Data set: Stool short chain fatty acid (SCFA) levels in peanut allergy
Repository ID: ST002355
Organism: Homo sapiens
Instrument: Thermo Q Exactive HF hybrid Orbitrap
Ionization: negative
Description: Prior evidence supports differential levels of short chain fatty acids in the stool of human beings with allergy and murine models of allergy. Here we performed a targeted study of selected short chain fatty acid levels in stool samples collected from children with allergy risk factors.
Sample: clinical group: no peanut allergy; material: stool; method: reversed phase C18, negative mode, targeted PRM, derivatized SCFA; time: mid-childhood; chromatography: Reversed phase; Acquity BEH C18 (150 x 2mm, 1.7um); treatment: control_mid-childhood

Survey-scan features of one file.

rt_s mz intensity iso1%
506 241.8820 1.5e4 -
506 165.8932 1.3e4 -
506 345.1702 1.0e4 -
506 425.1614 8.2e3 -
506 288.9142 7.1e3 -
506 433.8362 7.1e3 -
507 349.9370 2.3e4 -
507 238.0464 1.5e4 -
507 430.9279 7.0e3 -
507 197.9222 6.3e3 -
507 353.1424 2.0e4 -
507 391.1760 7.8e3 -
507 401.1167 7.6e3 -
507 194.9860 6.4e3 -
507 174.9962 1.7e4 -
507 187.9409 6.4e3 -
507 314.1146 6.2e3 -
507 388.1703 6.1e3 -
507 267.8476 1.2e4 -
507 181.0154 1.0e4 -
507 479.1329 9.2e3 -
507 237.9555 7.7e3 -
507 283.0854 7.6e3 -
507 259.9089 6.8e3 -
508 363.0943 7.6e3 -
508 450.1666 2.6e4 29
508 306.0728 1.6e4 -
508 300.0985 1.4e4 -
508 346.1040 8.7e3 -
508 458.2042 7.2e3 -
509 438.8735 1.2e4 -
509 398.8861 7.5e3 -
509 153.8674 7.0e3 -
509 309.8792 1.6e4 -
509 243.1596 1.0e4 -
509 362.8738 9.7e3 -
509 299.1318 9.1e3 -
509 259.1184 8.4e3 -
509 225.9150 7.0e3 -
509 335.0932 6.2e3 -
509 294.9847 1.1e4 -
509 198.9217 6.1e3 -
510 320.8705 6.3e3 -
510 267.8865 6.4e3 -
510 186.9382 6.3e3 -
510 411.8543 6.8e3 -
511 277.8763 1.3e4 -
511 242.8743 1.0e4 -
511 385.9385 7.5e3 -
511 331.1547 1.5e4 -
511 236.9786 6.2e3 -
511 210.9828 6.2e3 -
511 169.8326 8.3e3 -
512 373.1687 6.8e3 -
512 294.1093 1.3e4 -
512 152.9242 6.3e3 -
513 255.1234 2.0e4 -
513 167.8356 9.8e3 -
514 297.1162 2.3e4 -
514 181.9309 8.9e3 -
514 170.8322 7.3e3 -
514 299.0953 1.1e4 -
514 187.0602 6.3e3 -
515 297.0798 7.4e3 -
515 255.8216 1.3e4 -
515 447.1431 6.2e3 -
515 355.1945 1.3e4 -
515 345.8638 7.4e3 -
515 373.9046 6.2e3 -
516 273.9180 1.1e4 -
516 235.8610 8.2e3 -
516 312.9349 7.6e3 -
516 178.8143 6.4e3 -
516 180.9287 1.0e4 -
516 367.2121 7.5e3 -
516 263.8890 6.4e3 -
516 447.2208 1.9e4 -
516 215.0091 1.6e4 -
516 174.9974 1.2e4 -
516 259.9089 6.6e3 -
516 310.8618 6.4e3 -
517 315.8771 6.6e3 -
517 267.8865 6.6e3 -
517 215.0666 6.3e3 -
517 387.8757 6.1e3 -
517 197.9222 6.4e3 -
517 247.8896 6.9e3 -
518 366.1434 9.0e3 -
518 290.0393 7.4e3 -
518 464.8780 6.2e3 -
518 424.9111 6.2e3 -
518 371.1167 9.1e3 -
518 385.1324 8.3e3 -
518 244.8970 6.9e3 -
518 203.0554 6.8e3 -
518 231.0869 6.5e3 -
518 198.9217 6.3e3 -
519 170.9843 9.6e3 -
519 269.1391 9.0e3 -
519 373.1554 8.5e3 -
519 299.1318 7.7e3 -
519 459.8838 7.0e3 -
519 346.1363 6.4e3 -
519 341.0550 1.0e4 -
519 450.1011 7.7e3 -
519 423.0824 7.6e3 -
519 165.9295 7.0e3 -
519 294.1094 6.9e3 -
519 162.0185 7.0e3 -
519 337.0434 6.2e3 -
520 269.0559 1.3e4 -
520 219.9494 9.5e3 -
520 347.0720 2.1e4 -
520 167.1066 2.1e4 -
520 319.8887 7.3e3 -
520 249.0708 6.9e3 -
520 164.0454 6.8e3 -
520 174.9137 1.7e4 -
520 247.0738 1.5e4 -
521 439.1404 7.8e3 -
521 341.1600 8.6e3 -
521 415.0596 7.6e3 -
521 169.0495 7.3e3 -
521 268.8681 6.9e3 -
521 259.1547 6.5e3 -
521 366.9302 6.4e3 -
521 409.1299 1.1e4 -
521 283.1006 9.1e3 -
521 414.1562 8.4e3 -
521 266.9942 7.5e3 -
521 197.0810 6.6e3 -
521 225.9150 6.3e3 -
521 198.0784 6.1e3 -
522 365.8884 8.4e3 -
522 413.2001 7.2e3 -
522 182.9205 6.7e3 -
522 417.1164 1.2e4 -
522 352.9117 7.0e3 -
522 152.9243 6.2e3 -
523 299.1485 2.1e4 -
523 190.9463 1.1e4 -
523 397.1299 8.8e3 -
523 198.0924 2.0e4 -
523 265.9101 6.4e3 -
524 174.9955 1.6e4 -
524 258.1060 8.6e3 -
524 237.8970 6.8e3 -
524 160.8409 7.6e3 -
524 312.8847 6.5e3 -
524 343.1386 6.1e3 -
525 242.8746 1.2e4 -
525 150.9457 1.1e4 -
525 361.2018 7.2e3 -
525 216.8980 6.3e3 -
525 386.1183 8.0e3 -
525 202.9601 6.6e3 -
525 356.9404 6.3e3 -
525 373.1499 1.6e4 -
526 355.1114 8.2e3 -
526 385.9385 7.1e3 -
526 425.1612 1.9e4 -
526 337.8887 8.0e3 -
526 239.1283 6.8e3 -
526 222.9055 6.7e3 -
526 187.9409 6.6e3 -
526 239.9345 6.7e3 -
526 350.9233 6.4e3 -
527 193.9313 6.9e3 -
527 236.0671 7.1e3 -
527 210.9829 6.3e3 -
527 216.9278 6.1e3 -
528 183.0265 6.7e3 -
528 399.9194 6.8e3 -
528 351.9006 6.2e3 -
528 267.8724 9.4e3 -
528 227.0530 7.0e3 -
528 327.1446 6.4e3 -
528 153.8674 6.2e3 -
529 271.1548 1.0e4 -
529 257.8187 1.2e4 -
529 202.9601 6.7e3 -
529 168.9479 6.7e3 -
529 219.8619 6.3e3 -
529 213.1125 1.1e4 -
529 273.1341 1.1e4 -
530 257.1391 2.2e4 -
530 215.0091 1.8e4 -
530 328.1302 1.6e4 -
530 345.1703 1.0e4 -
530 261.8920 1.0e4 -
530 416.2287 9.9e3 -
530 247.8896 6.3e3 -
530 353.1425 2.4e4 -
530 301.9179 1.4e4 -
530 244.9849 6.5e3 -
530 164.0454 7.0e3 -
530 349.1088 1.3e4 -
530 327.9735 7.2e3 -
530 309.8561 6.9e3 -
531 425.1250 1.5e4 -
531 386.8619 7.0e3 -
531 185.0422 6.2e3 -
531 307.1185 7.9e3 -
531 371.1894 7.8e3 -
531 385.1324 6.8e3 -
532 227.1282 1.3e4 -
532 174.9956 1.6e4 -
532 288.1026 7.6e3 -
533 344.1251 9.2e3 -
533 377.8666 7.7e3 -
533 219.8448 6.2e3 -
533 369.1737 6.2e3 -
533 358.8605 1.2e4 -
533 377.2178 7.4e3 -
533 169.8326 7.1e3 -
533 180.9291 9.3e3 -
533 191.0704 6.6e3 -
533 277.9139 6.5e3 -
533 162.0186 7.7e3 -
534 159.1015 2.0e4 -
534 286.9695 7.0e3 -
534 322.1405 2.3e4 -
534 319.8888 6.6e3 -
534 391.8964 1.3e4 -
534 365.8885 9.1e3 -
535 154.9950 8.0e3 -
535 225.9150 7.6e3 -
535 392.8694 7.2e3 -
535 249.9342 7.0e3 -
535 309.8697 6.4e3 -
535 166.0134 7.4e3 -
535 381.1350 2.6e4 -
535 215.9258 6.2e3 -
535 372.1564 2.5e4 -
535 173.1173 1.0e4 -
535 390.8740 9.0e3 -
535 329.8380 8.1e3 -
535 310.8618 7.7e3 -
535 175.0601 6.7e3 -
535 215.0667 6.6e3 -
535 263.8891 6.5e3 -
535 458.8613 6.2e3 -
536 324.1722 1.7e4 -
536 469.1085 1.5e4 -
536 315.1437 1.1e4 -
536 181.0155 1.0e4 -
536 449.1225 8.1e3 -
536 288.9143 6.9e3 -
536 265.9102 6.4e3 -
536 202.9602 7.1e3 -
536 361.2019 6.7e3 -
536 339.1630 2.0e4 -
536 180.9293 9.3e3 -
536 231.0869 7.1e3 -
537 425.1613 1.8e4 -
537 257.1754 7.9e3 -
537 169.0495 7.2e3 -
537 352.9118 6.8e3 -
537 371.1168 1.8e4 -
537 452.1937 1.1e4 -
537 173.0445 6.3e3 -
537 359.1702 1.1e4 -
537 314.1685 8.7e3 -
537 197.0270 7.2e3 -
537 299.0810 6.8e3 -
537 271.1549 6.3e3 -
537 153.8674 6.3e3 -
538 305.0981 1.5e4 -
538 411.1845 7.8e3 -
538 217.1075 6.9e3 -
538 268.8681 8.6e3 -
538 266.1144 2.5e4 -
538 377.8667 8.2e3 -
538 170.8322 7.2e3 -
538 209.0117 6.1e3 -
539 344.1439 7.6e3 -
539 259.1548 1.1e4 -
540 273.1706 9.9e3 -
540 373.1323 8.9e3 -
540 183.0265 6.3e3 -
540 437.8480 7.4e3 -
540 299.0955 6.7e3 -
540 409.1299 2.6e4 -
540 180.0293 1.3e4 -
540 385.1325 6.6e3 -
540 200.1283 6.4e3 -
541 180.9298 9.1e3 -
541 295.0795 6.1e3 -
541 393.8935 7.0e3 -
541 290.8731 1.6e4 -
541 447.1432 9.7e3 -
541 459.8839 6.6e3 -
541 283.1548 6.2e3 -
541 307.8900 9.7e3 -
541 390.9011 8.6e3 -
541 477.1175 6.9e3 -
541 244.9849 6.7e3 -
541 202.9601 6.5e3 -
541 235.8624 6.2e3 -
541 259.1184 6.2e3 -
542 182.8990 1.5e4 -
542 312.0990 7.1e3 -
542 168.9479 7.8e3 -
542 444.8906 6.6e3 -
542 174.9141 1.3e4 -
542 155.8730 6.6e3 -
543 297.0798 6.3e3 -
543 154.9950 6.4e3 -
543 174.9964 1.7e4 -
543 196.9210 9.1e3 -
543 235.9899 8.4e3 -
543 174.9152 8.0e3 -
543 369.1737 7.9e3 -
543 327.9736 7.1e3 -
543 200.9972 6.1e3 -
543 199.9388 6.1e3 -
544 340.2028 1.2e4 -
544 367.1581 9.5e3 -
544 180.9301 6.6e3 -
544 349.1088 6.2e3 -
544 387.1057 1.4e4 -
544 385.9385 8.0e3 -
544 169.8326 7.7e3 -
544 312.9350 6.2e3 -
544 362.8742 1.1e4 -
544 452.1936 8.2e3 -
545 425.1613 1.7e4 -
545 437.0978 1.2e4 -
545 344.9786 1.0e4 -
545 464.1166 9.9e3 -
545 386.8619 7.2e3 -
545 162.0185 6.9e3 -
545 380.1592 6.8e3 -
546 170.8322 6.2e3 -
547 442.1476 1.4e4 -
547 261.8506 1.7e4 -
547 242.8744 1.3e4 -
547 369.8606 6.5e3 -
547 295.1006 6.5e3 -
547 197.9223 6.3e3 -
547 339.1267 2.3e4 -
547 320.8706 7.0e3 -
547 246.1572 6.5e3 -
547 411.8544 6.3e3 -
547 247.8896 7.7e3 -
547 387.1481 6.5e3 -
547 373.9047 6.3e3 -
547 307.1495 6.1e3 -
547 312.8848 6.1e3 -
548 339.1444 8.7e3 -
548 243.1474 8.6e3 -
548 365.8885 7.6e3 -
548 187.0602 7.3e3 -
548 165.9295 6.9e3 -
548 351.9004 6.7e3 -
548 420.8408 1.2e4 -
548 393.0987 1.0e4 -
548 459.8839 6.2e3 -
548 222.0514 1.9e4 -
548 235.8607 8.2e3 -
549 313.1280 8.8e3 -
549 295.8814 7.1e3 -
549 174.9138 1.6e4 -
549 478.1323 9.5e3 -
549 333.1817 8.6e3 -
549 262.0465 6.2e3 -
549 160.9343 1.4e4 -
549 449.1224 8.0e3 -
550 443.0954 1.8e4 -
550 379.1193 1.7e4 -
550 451.1135 1.3e4 -
550 187.9409 7.1e3 -
550 267.8865 6.7e3 -
550 285.1704 6.1e3 -
550 416.1403 7.2e3 -
550 371.1894 6.3e3 -
550 201.0760 6.1e3 -
550 285.1162 2.7e4 -
550 242.8743 1.2e4 -
550 398.8862 7.9e3 -
550 332.9944 2.1e4 -
550 322.8864 1.5e4 -
550 152.0341 1.1e4 -
550 154.9893 9.0e3 -
551 304.0911 1.8e4 -
551 282.1091 1.6e4 -
551 250.8870 1.6e4 -
551 334.9920 1.4e4 -
551 356.1252 6.8e3 -
551 244.9849 6.6e3 -
551 350.0966 6.2e3 -
551 449.0136 8.4e3 -
551 334.0807 6.5e3 -
551 330.8987 1.5e4 -
551 315.0731 1.1e4 -
551 339.9081 1.0e4 -
551 314.9236 7.5e3 -
551 356.1615 6.3e3 -
552 454.2092 2.5e4 -
552 184.0071 7.8e3 -
